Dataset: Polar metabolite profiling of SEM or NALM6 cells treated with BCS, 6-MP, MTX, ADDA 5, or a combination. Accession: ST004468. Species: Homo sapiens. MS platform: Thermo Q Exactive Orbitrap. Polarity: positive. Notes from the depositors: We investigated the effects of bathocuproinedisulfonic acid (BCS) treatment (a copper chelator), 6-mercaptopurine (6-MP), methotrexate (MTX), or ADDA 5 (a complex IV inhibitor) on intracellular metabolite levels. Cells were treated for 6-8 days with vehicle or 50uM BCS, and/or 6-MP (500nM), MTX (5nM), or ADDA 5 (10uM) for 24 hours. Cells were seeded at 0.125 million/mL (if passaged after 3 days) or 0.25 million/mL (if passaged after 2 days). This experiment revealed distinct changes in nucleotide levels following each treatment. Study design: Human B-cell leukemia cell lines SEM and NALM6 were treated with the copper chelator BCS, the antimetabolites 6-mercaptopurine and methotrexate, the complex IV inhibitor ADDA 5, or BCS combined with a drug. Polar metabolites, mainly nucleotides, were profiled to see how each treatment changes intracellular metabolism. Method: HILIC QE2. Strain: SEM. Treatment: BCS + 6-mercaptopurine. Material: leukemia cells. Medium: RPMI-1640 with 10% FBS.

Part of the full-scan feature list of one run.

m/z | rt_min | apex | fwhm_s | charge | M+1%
189.113 | 2.73 | 4.9e5 | 53 | - | -
98.060 | 2.73 | 1.6e5 | 13 | - | -
185.140 | 2.73 | 1.5e5 | 10 | - | -
181.991 | 2.73 | 1.4e5 | 12 | - | -
115.087 | 2.76 | 1.3e6 | 6 | - | -
87.055 | 2.76 | 1.2e6 | 7 | - | -
119.082 | 2.76 | 1.2e6 | 6 | - | -
100.087 | 2.76 | 1.1e6 | 6 | - | -
84.056 | 2.76 | 8.0e5 | 44 | - | -
99.092 | 2.76 | 7.8e5 | 6 | - | -
120.068 | 2.76 | 7.2e5 | 7 | - | -
184.073 | 2.76 | 6.1e5 | 16 | - | -
90.055 | 2.76 | 4.8e5 | 9 | - | -
229.070 | 2.76 | 3.6e5 | 12 | - | -
243.135 | 2.76 | 3.2e5 | 77 | - | -
156.113 | 2.76 | 2.4e5 | 18 | - | -
171.124 | 2.76 | 2.4e5 | 34 | - | -
70.065 | 2.76 | 1.6e5 | 7 | - | -
203.112 | 2.76 | 1.5e5 | 27 | - | -
110.060 | 2.76 | 1.5e5 | 59 | - | -
351.082 | 2.78 | 1.8e6 | 7 | 1 | 21
734.568 | 2.78 | 1.7e6 | 6 | 1 | 51
768.551 | 2.78 | 1.6e6 | 6 | 1 | 37
784.582 | 2.78 | 1.6e6 | 6 | 1 | 46
197.092 | 2.78 | 1.6e6 | 18 | - | -
796.618 | 2.78 | 1.6e6 | 6 | 1 | 44
794.604 | 2.78 | 1.5e6 | 6 | 1 | 43
124.082 | 2.78 | 1.4e6 | 21 | - | -
124.064 | 2.78 | 1.4e6 | 6 | - | -
746.604 | 2.78 | 1.4e6 | 6 | 1 | 38
746.567 | 2.78 | 1.3e6 | 6 | 1 | 52
768.587 | 2.78 | 1.3e6 | 6 | 1 | 64
279.097 | 2.78 | 1.2e6 | 7 | - | -
348.064 | 2.78 | 1.0e6 | 9 | - | -
718.573 | 2.78 | 9.8e5 | 6 | 1 | 51
752.556 | 2.78 | 8.7e5 | 6 | - | -
836.613 | 2.78 | 8.5e5 | 7 | 1 | 61
774.597 | 2.78 | 7.2e5 | 7 | - | -
706.537 | 2.78 | 6.8e5 | 9 | - | -
744.552 | 2.78 | 6.7e5 | 6 | - | -
283.092 | 2.78 | 6.6e5 | 7 | - | -
431.036 | 2.78 | 6.2e5 | 7 | - | -
744.589 | 2.78 | 6.1e5 | 6 | - | -
225.087 | 2.78 | 6.1e5 | 7 | - | -
814.630 | 2.78 | 6.0e5 | 4 | - | -
337.102 | 2.78 | 5.8e5 | 6 | - | -
834.599 | 2.78 | 5.7e5 | 6 | 1 | 58
388.057 | 2.78 | 4.6e5 | 15 | - | -
792.588 | 2.78 | 4.6e5 | 4 | - | -
239.149 | 2.78 | 4.6e5 | 6 | - | -
280.136 | 2.78 | 4.6e5 | 10 | - | -
332.330 | 2.78 | 4.0e5 | 13 | - | -
278.113 | 2.78 | 3.9e5 | 18 | - | -
720.586 | 2.78 | 3.8e5 | 6 | - | -
772.618 | 2.78 | 3.8e5 | 4 | - | -
813.682 | 2.78 | 3.7e5 | 7 | - | -
796.581 | 2.78 | 3.7e5 | 4 | - | -
524.098 | 2.78 | 3.6e5 | 21 | - | -
774.634 | 2.78 | 3.5e5 | 9 | - | -
718.536 | 2.78 | 2.5e5 | 7 | - | -
298.096 | 2.78 | 2.3e5 | 12 | - | -
756.550 | 2.78 | 2.3e5 | 10 | - | -
179.082 | 2.78 | 2.2e5 | 24 | - | -
338.098 | 2.78 | 2.1e5 | 24 | - | -
380.167 | 2.78 | 2.0e5 | 12 | - | -
283.030 | 2.78 | 1.8e5 | 24 | - | -
170.045 | 2.81 | 8.7e5 | 15 | - | -
188.055 | 2.81 | 8.6e5 | 10 | - | -
130.086 | 2.81 | 4.4e5 | 13 | - | -
196.061 | 2.81 | 2.8e5 | 25 | - | -
110.024 | 2.81 | 1.5e5 | 16 | - | -
207.135 | 2.83 | 1.8e5 | 18 | - | -
206.066 | 2.83 | 1.7e5 | 12 | - | -
96.044 | 2.88 | 2.1e5 | 31 | - | -
210.087 | 2.88 | 1.7e5 | 12 | - | -
355.005 | 2.91 | 2.7e5 | 22 | - | -
208.155 | 2.91 | 2.1e5 | 31 | - | -
118.050 | 2.93 | 2.2e5 | 10 | - | -
226.130 | 2.93 | 1.9e5 | 33 | - | -
103.050 | 2.93 | 1.6e5 | 10 | - | -
227.066 | 2.96 | 1.4e6 | 25 | 1 | 10
96.068 | 2.96 | 5.7e5 | 21 | - | -
136.063 | 2.96 | 4.7e5 | 7 | - | -
220.072 | 2.96 | 3.2e5 | 27 | - | -
138.074 | 2.96 | 3.2e5 | 16 | - | -
268.129 | 2.96 | 2.8e5 | 28 | - | -
141.113 | 2.96 | 2.6e5 | 9 | - | -
190.061 | 2.96 | 2.5e5 | 13 | - | -
71.060 | 2.96 | 1.9e5 | 15 | - | -
214.090 | 2.96 | 1.6e5 | 18 | - | -
112.051 | 2.98 | 1.7e6 | 27 | - | -
201.087 | 2.98 | 1.5e6 | 13 | - | -
119.082 | 2.98 | 1.5e6 | 9 | - | -
107.060 | 2.98 | 1.4e6 | 12 | - | -
82.053 | 2.98 | 1.3e6 | 9 | - | -
124.051 | 2.98 | 1.1e6 | 10 | - | -
98.048 | 2.98 | 8.4e5 | 19 | - | -
150.086 | 2.98 | 4.1e5 | 21 | - | -
233.092 | 2.98 | 2.6e5 | 21 | - | -
80.049 | 2.98 | 2.6e5 | 42 | - | -
152.034 | 2.98 | 1.7e5 | 46 | - | -
142.123 | 2.98 | 1.7e5 | 28 | - | -
154.080 | 2.98 | 1.6e5 | 24 | - | -
167.112 | 2.98 | 1.4e5 | 12 | - | -
134.081 | 3.00 | 2.5e5 | 12 | - | -
306.263 | 3.00 | 2.0e5 | 25 | - | -
124.083 | 3.03 | 1.8e6 | 33 | - | -
80.021 | 3.05 | 3.6e5 | 16 | - | -
396.085 | 3.08 | 1.8e6 | 7 | - | -
782.567 | 3.08 | 1.5e6 | 7 | - | -
243.097 | 3.08 | 1.5e6 | 7 | - | -
212.055 | 3.08 | 1.4e6 | 25 | - | -
554.107 | 3.08 | 1.1e6 | 7 | 1 | 24
325.102 | 3.08 | 9.8e5 | 7 | - | -
341.043 | 3.08 | 8.2e5 | 7 | - | -
704.578 | 3.08 | 7.4e5 | 6 | - | -
214.071 | 3.08 | 7.1e5 | 21 | - | -
296.131 | 3.08 | 6.2e5 | 18 | - | -
337.103 | 3.08 | 6.1e5 | 7 | - | -
200.055 | 3.08 | 6.1e5 | 15 | - | -
718.572 | 3.08 | 5.9e5 | 6 | - | -
355.063 | 3.08 | 4.4e5 | 15 | - | -
253.104 | 3.08 | 4.2e5 | 18 | - | -
180.113 | 3.08 | 4.1e5 | 10 | - | -
207.124 | 3.08 | 3.8e5 | 28 | - | -
269.076 | 3.08 | 3.6e5 | 30 | - | -
120.048 | 3.08 | 3.2e5 | 24 | - | -
129.075 | 3.08 | 3.0e5 | 12 | - | -
377.166 | 3.08 | 2.6e5 | 12 | - | -
211.071 | 3.08 | 2.6e5 | 27 | - | -
363.025 | 3.08 | 2.5e5 | 7 | - | -
135.079 | 3.08 | 2.4e5 | 47 | - | -
162.090 | 3.08 | 2.4e5 | 103 | - | -
267.097 | 3.08 | 2.2e5 | 38 | - | -
307.038 | 3.08 | 2.1e5 | 7 | - | -
162.103 | 3.08 | 2.1e5 | 36 | - | -
108.068 | 3.08 | 2.1e5 | 21 | - | -
144.982 | 3.08 | 1.9e5 | 13 | - | -
269.113 | 3.08 | 1.9e5 | 16 | - | -
270.103 | 3.08 | 1.7e5 | 24 | - | -
250.130 | 3.08 | 1.7e5 | 15 | - | -
127.061 | 3.08 | 1.7e5 | 10 | - | -
104.090 | 3.08 | 1.5e5 | 10 | - | -
86.079 | 3.10 | 1.7e6 | 6 | - | -
119.082 | 3.10 | 1.6e6 | 6 | - | -
808.583 | 3.10 | 1.5e6 | 9 | - | -
99.079 | 3.10 | 1.5e6 | 21 | - | -
115.050 | 3.10 | 1.4e6 | 6 | - | -
304.299 | 3.10 | 1.3e6 | 9 | 1 | 27
734.568 | 3.10 | 1.3e6 | 9 | - | -
796.619 | 3.10 | 1.2e6 | 10 | - | -
271.092 | 3.10 | 1.2e6 | 9 | - | -
114.066 | 3.10 | 1.2e6 | 61 | - | -
100.087 | 3.10 | 1.1e6 | 6 | - | -
124.051 | 3.10 | 1.0e6 | 12 | - | -
158.092 | 3.10 | 9.0e5 | 10 | - | -
99.092 | 3.10 | 8.4e5 | 6 | - | -
86.084 | 3.10 | 7.6e5 | 7 | - | -
445.108 | 3.10 | 7.4e5 | 9 | - | -
141.066 | 3.10 | 6.6e5 | 58 | - | -
99.068 | 3.10 | 6.0e5 | 13 | - | -
97.063 | 3.10 | 5.7e5 | 16 | - | -
96.056 | 3.10 | 5.5e5 | 19 | - | -
323.033 | 3.10 | 3.8e5 | 7 | - | -
239.139 | 3.10 | 3.1e5 | 9 | - | -
86.073 | 3.10 | 2.9e5 | 15 | - | -
235.130 | 3.10 | 2.5e5 | 12 | - | -
246.170 | 3.10 | 2.4e5 | 15 | - | -
216.087 | 3.10 | 2.4e5 | 19 | - | -
227.103 | 3.10 | 2.2e5 | 104 | - | -
240.080 | 3.10 | 2.1e5 | 13 | - | -
221.103 | 3.10 | 2.0e5 | 16 | - | -
128.082 | 3.13 | 1.1e6 | 12 | - | -
794.603 | 3.13 | 1.1e6 | 10 | - | -
117.066 | 3.13 | 9.9e5 | 10 | - | -
170.092 | 3.13 | 7.4e5 | 10 | - | -
102.066 | 3.13 | 4.7e5 | 12 | - | -
131.082 | 3.13 | 4.6e5 | 18 | - | -
209.103 | 3.13 | 4.3e5 | 10 | - | -
185.103 | 3.13 | 3.3e5 | 24 | - | -
113.107 | 3.13 | 3.2e5 | 9 | - | -
194.092 | 3.13 | 3.1e5 | 18 | - | -
172.108 | 3.13 | 2.8e5 | 9 | - | -
252.109 | 3.13 | 2.7e5 | 12 | - | -
227.114 | 3.13 | 2.5e5 | 9 | - | -
180.077 | 3.13 | 2.4e5 | 24 | - | -
263.125 | 3.13 | 2.4e5 | 18 | - | -
198.087 | 3.13 | 2.3e5 | 18 | - | -
211.083 | 3.13 | 2.3e5 | 13 | - | -
182.104 | 3.13 | 2.3e5 | 53 | - | -
145.097 | 3.13 | 2.3e5 | 34 | - | -
205.108 | 3.13 | 2.2e5 | 24 | - | -
223.119 | 3.13 | 2.2e5 | 18 | - | -
212.103 | 3.13 | 2.0e5 | 60 | - | -
157.097 | 3.13 | 2.0e5 | 18 | - | -
141.102 | 3.13 | 2.0e5 | 7 | - | -
151.062 | 3.13 | 2.0e5 | 79 | - | -
232.119 | 3.13 | 1.9e5 | 25 | - | -
72.044 | 3.13 | 1.9e5 | 115 | - | -
199.083 | 3.13 | 1.9e5 | 12 | - | -
